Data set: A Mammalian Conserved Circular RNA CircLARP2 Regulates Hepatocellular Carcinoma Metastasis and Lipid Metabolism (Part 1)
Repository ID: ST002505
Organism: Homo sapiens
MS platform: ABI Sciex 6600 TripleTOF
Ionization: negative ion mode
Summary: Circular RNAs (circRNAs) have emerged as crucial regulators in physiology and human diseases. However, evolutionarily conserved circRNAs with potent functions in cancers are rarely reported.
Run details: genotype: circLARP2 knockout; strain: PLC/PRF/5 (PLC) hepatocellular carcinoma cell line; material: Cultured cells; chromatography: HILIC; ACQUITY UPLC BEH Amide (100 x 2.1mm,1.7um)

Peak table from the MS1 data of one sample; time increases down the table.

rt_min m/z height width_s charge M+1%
6.24 253.009 1.8e3 7 - -
6.24 513.192 1.7e3 4 - -
6.24 832.304 1.5e3 4 1 44
6.24 365.000 1.3e3 6 - -
6.25 112.040 1.6e3 8 - -
6.26 289.102 5.4e3 6 - -
6.26 217.003 2.9e3 25 - -
6.26 344.110 2.4e3 10 - -
6.26 170.046 1.5e3 8 - -
6.27 213.050 7.3e3 10 1 14
6.27 384.188 3.4e3 6 - -
6.27 396.113 1.6e3 4 - -
6.27 566.290 1.6e3 5 1 43
6.27 430.228 1.4e3 5 - -
6.27 311.085 1.4e3 3 - -
6.27 138.019 1.2e3 42 - -
6.27 170.043 1.2e3 9 - -
6.29 139.050 5.5e3 11 1 8
6.29 151.050 5.0e3 9 - -
6.29 229.028 3.6e3 8 - -
6.29 125.071 2.6e3 6 - -
6.29 355.197 2.1e3 5 - -
6.29 566.298 1.7e3 6 1 41
6.30 213.053 7.9e3 9 1 13
6.30 715.352 1.6e3 6 - -
6.30 259.126 1.5e3 4 - -
6.30 561.032 1.1e3 5 - -
6.30 392.131 1.1e3 5 - -
6.31 630.134 2.2e3 6 - -
6.31 157.062 2.1e3 8 - -
6.31 349.092 1.2e3 4 - -
6.31 306.091 1.1e3 8 - -
6.32 756.296 3.7e3 4 1 50
6.32 443.141 3.6e3 4 - -
6.32 284.100 3.4e3 5 - -
6.32 548.185 2.3e3 4 - -
6.32 529.160 1.8e3 6 - -
6.32 575.194 1.7e3 6 - -
6.32 531.289 1.6e3 6 - -
6.32 607.288 1.5e3 7 1 52
6.32 218.077 1.2e3 4 - -
6.32 273.118 1.1e3 5 - -
6.32 517.139 1.1e3 9 - -
6.32 807.408 1.0e3 5 - -
6.33 165.039 9.0e3 38 - -
6.33 309.105 7.6e3 5 - -
6.33 261.061 4.6e3 6 - -
6.33 331.042 4.6e3 6 1 35
6.33 269.019 4.4e3 6 - -
6.33 148.059 3.2e3 6 - -
6.33 369.179 2.9e3 6 - -
6.33 202.082 2.8e3 5 - -
6.33 283.028 2.6e3 4 - -
6.33 282.063 2.2e3 5 - -
6.33 373.182 2.2e3 4 - -
6.33 310.105 2.1e3 7 - -
6.33 272.124 1.8e3 5 - -
6.33 130.049 1.7e3 4 - -
6.33 72.993 1.5e3 4 - -
6.33 220.082 1.3e3 6 - -
6.33 329.221 1.2e3 6 - -
6.33 507.225 1.2e3 4 - -
6.33 529.312 1.1e3 5 - -
6.33 205.050 1.1e3 4 - -
6.35 168.077 8.8e3 6 - -
6.35 217.029 7.5e3 5 - -
6.35 377.081 6.9e3 6 - -
6.35 298.111 4.4e3 5 - -
6.35 117.019 3.7e3 5 - -
6.35 129.018 2.8e3 6 - -
6.35 193.037 2.7e3 5 - -
6.35 446.154 2.7e3 3 - -
6.35 345.213 2.1e3 6 - -
6.35 732.352 2.0e3 5 - -
6.35 516.204 2.0e3 4 - -
6.35 351.135 1.9e3 3 - -
6.35 197.054 1.8e3 5 - -
6.35 194.049 1.8e3 5 - -
6.35 258.179 1.7e3 6 - -
6.35 145.098 1.6e3 14 - -
6.35 97.027 1.6e3 5 - -
6.35 357.109 1.4e3 5 - -
6.35 173.094 1.3e3 5 - -
6.35 143.106 1.2e3 6 - -
6.35 291.095 1.1e3 8 - -
6.35 353.075 1.1e3 7 - -
6.35 325.148 1.0e3 6 - -
6.35 418.109 1.0e3 5 - -
6.36 333.055 8.4e3 6 1 13
6.36 159.031 7.9e3 4 - -
6.36 87.008 6.8e3 6 - -
6.36 128.035 6.8e3 9 - -
6.36 178.501 5.5e3 5 - -
6.36 244.164 5.1e3 6 - -
6.36 374.086 5.0e3 3 - -
6.36 418.181 4.4e3 8 - -
6.36 496.176 4.4e3 4 - -
6.36 225.096 4.2e3 6 - -
6.36 598.206 3.2e3 5 - -
6.36 344.104 3.2e3 3 - -
6.36 348.146 2.8e3 4 - -
6.36 99.008 2.5e3 5 - -
6.36 113.035 2.4e3 5 - -
6.36 611.134 2.1e3 5 - -
6.36 473.159 1.9e3 8 - -
6.36 351.143 1.8e3 3 - -
6.36 519.222 1.5e3 5 - -
6.36 142.019 1.4e3 12 - -
6.36 329.148 1.3e3 9 - -
6.36 190.071 1.3e3 4 - -
6.36 386.238 1.1e3 13 - -
6.36 232.092 1.1e3 5 - -
6.36 221.012 1.0e3 9 - -
6.37 137.036 5.9e3 5 - -
6.37 93.044 5.5e3 5 - -
6.37 110.071 2.6e3 5 - -
6.37 267.074 1.7e3 4 - -
6.37 171.138 1.7e3 25 - -
6.37 85.029 1.5e3 4 - -
6.37 153.587 1.0e3 19 - -
6.38 333.059 7.3e3 7 1 15
6.38 331.112 5.3e3 3 - -
6.38 115.002 2.1e3 3 - -
6.38 71.014 2.0e3 6 - -
6.38 269.087 1.8e3 4 - -
6.38 156.063 1.8e3 3 - -
6.38 228.096 1.8e3 7 - -
6.38 659.196 1.6e3 3 - -
6.38 401.072 1.3e3 5 - -
6.38 305.064 1.2e3 5 - -
6.39 171.007 3.8e3 4 - -
6.39 411.119 2.9e3 3 - -
6.39 604.145 2.3e3 3 - -
6.39 506.051 1.1e3 5 - -
6.40 213.384 6.2e3 3 - -
6.40 473.270 4.3e3 5 - -
6.40 941.146 3.8e3 5 - -
6.40 62.962 2.7e3 3 - -
6.40 392.107 2.4e3 5 - -
6.40 704.102 2.3e3 4 - -
6.40 473.070 2.2e3 3 - -
6.40 402.094 1.4e3 4 - -
6.41 1162.203 8.3e3 4 1 37
6.41 246.113 3.3e3 5 - -
6.41 903.168 2.5e3 3 - -
6.41 432.083 2.5e3 6 - -
6.41 825.488 1.7e3 7 1 52
6.41 482.139 1.1e3 3 - -
6.41 449.677 1.0e3 4 - -
6.42 236.031 4.4e3 7 - -
6.42 296.053 3.5e3 5 - -
6.42 293.076 1.4e3 4 - -
6.43 467.061 8.4e3 5 1 19
6.43 588.108 1.8e3 5 - -
6.43 200.053 1.7e3 3 - -
6.43 410.167 1.2e3 7 - -
6.45 299.023 6.6e3 5 - -
6.45 645.191 2.1e3 4 - -
6.45 407.074 1.7e3 7 - -
6.45 225.018 1.7e3 5 - -
6.45 318.031 1.4e3 6 - -
6.45 203.049 1.1e3 8 - -
6.47 433.194 9.2e3 5 - -
6.47 338.048 4.8e3 4 - -
6.47 99.007 4.0e3 5 - -
6.47 341.110 1.6e3 9 - -
6.47 248.968 1.6e3 7 - -
6.47 666.099 1.3e3 3 1 44
6.48 280.106 1.3e3 3 - -
6.49 383.113 3.2e3 10 - -
6.49 316.531 3.0e3 4 2 32
6.49 404.105 2.5e3 10 - -
6.49 409.106 1.7e3 5 - -
6.49 271.071 1.1e3 5 - -
6.50 656.055 5.7e3 3 1 23
6.50 377.081 4.2e3 5 1 22
6.50 522.044 2.7e3 4 - -
6.50 328.043 1.9e3 4 - -
6.50 376.134 1.1e3 4 - -
6.51 308.100 1.6e3 4 - -
6.53 193.033 7.0e3 6 - -
6.53 359.166 6.0e3 5 1 17
6.53 370.084 4.3e3 5 - -
6.53 202.076 3.3e3 7 - -
6.53 136.051 2.6e3 12 - -
6.53 87.044 2.2e3 4 - -
6.53 372.101 1.5e3 8 1 25
6.54 76.970 2.8e3 12 - -
6.54 217.003 2.6e3 18 1 14
6.54 295.100 2.1e3 7 1 16
6.54 110.071 2.0e3 11 - -
6.54 347.087 1.2e3 6 - -
6.55 239.039 8.1e3 8 1 9
6.55 343.125 3.9e3 4 1 18
6.55 498.188 2.7e3 6 - -
6.55 399.200 1.1e3 4 - -
6.56 449.188 3.3e3 4 - -
6.56 157.123 2.7e3 83 - -
6.56 499.214 1.5e3 6 - -
6.56 573.310 1.4e3 8 1 48
